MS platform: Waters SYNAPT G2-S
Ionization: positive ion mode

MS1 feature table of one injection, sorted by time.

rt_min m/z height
3.15 279.134 2.0e3
3.15 303.153 7.3e2
3.15 358.221 6.7e2
3.15 150.091 6.2e2
3.15 435.216 4.5e2
3.15 224.129 4.5e2
3.15 413.995 4.1e2
3.16 191.106 5.2e2
3.18 267.102 7.6e3
3.18 107.049 6.9e3
3.18 365.102 6.4e3
3.18 133.065 5.0e3
3.18 147.044 4.0e3
3.18 339.123 3.7e3
3.18 226.144 3.4e3
3.18 255.102 3.2e3
3.18 285.112 2.8e3
3.18 401.122 2.6e3
3.18 347.092 2.6e3
3.18 263.055 2.0e3
3.18 517.112 1.5e3
3.18 165.055 1.5e3
3.18 473.052 1.4e3
3.18 189.054 1.4e3
3.18 503.085 1.3e3
3.18 219.065 1.1e3
3.18 151.112 1.1e3
3.18 267.120 1.1e3
3.18 137.060 6.9e2
3.18 199.021 5.5e2
3.18 625.875 5.4e2
3.18 555.047 5.3e2
3.18 205.122 4.8e2
3.18 161.060 4.4e2
3.18 135.044 3.8e2
3.20 459.773 8.2e3
3.20 655.803 1.1e3
3.20 658.387 1.1e3
3.20 337.107 1.0e3
3.20 259.097 1.0e3
